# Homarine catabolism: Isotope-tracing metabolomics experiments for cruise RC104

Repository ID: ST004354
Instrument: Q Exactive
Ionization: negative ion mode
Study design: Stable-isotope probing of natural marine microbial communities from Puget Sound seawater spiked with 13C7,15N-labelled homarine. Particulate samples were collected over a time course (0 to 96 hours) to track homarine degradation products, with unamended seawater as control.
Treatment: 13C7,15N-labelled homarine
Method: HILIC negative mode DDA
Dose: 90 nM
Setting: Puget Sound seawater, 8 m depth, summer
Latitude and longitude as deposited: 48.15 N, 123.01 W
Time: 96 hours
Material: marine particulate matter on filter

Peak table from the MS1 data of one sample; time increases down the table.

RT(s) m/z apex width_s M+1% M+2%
1421 107.0237 1.2e6 8 - -
1423 94.9917 5.5e5 23 - -
1424 73.0155 4.5e5 18 - -
1424 111.0550 4.3e5 30 - -
1424 131.0350 3.2e5 6 - -
1425 100.0026 2.4e5 9 - -
1428 162.0298 1.2e5 25 - -
1430 156.9420 6.6e5 39 - -
1431 61.0167 1.5e5 6 - -
1433 131.0350 3.3e5 7 - -
1434 140.9644 7.8e5 36 11 15
1434 61.0007 2.6e5 8 - -
1435 112.0026 2.0e5 16 - -
1435 176.0455 1.7e5 33 - -
1436 123.0187 5.3e5 31 6 -
1436 61.0166 4.0e5 5 - -
1437 182.9547 1.6e5 28 - -
1439 222.9142 4.0e5 46 - -
1441 61.0004 3.4e5 10 - -
1445 162.0297 1.7e5 19 - -
1446 61.0168 4.0e5 7 - -
1448 180.9571 1.0e6 49 14 -
1451 139.0136 2.1e5 27 - -
1452 123.0187 6.7e5 15 - -
1453 107.0350 1.4e6 95 - -
1453 138.0297 6.7e5 31 - -
1453 131.0350 3.8e5 24 - -
1453 162.0297 2.1e5 9 - -
1454 86.0234 1.8e6 42 - -
1454 96.0077 1.4e6 32 - -
1454 97.0394 1.2e6 41 5 -
1454 119.0238 7.9e5 50 - -
1455 65.9972 1.3e6 35 - -
1457 262.9071 3.5e5 44 - -
1458 213.0737 1.7e5 18 - -
1458 61.0007 3.5e5 12 - -
1458 248.9269 1.3e5 32 - -
1458 201.0773 1.2e5 57 - -
1459 61.0167 6.1e5 6 - -
1461 258.9089 1.2e5 55 - -
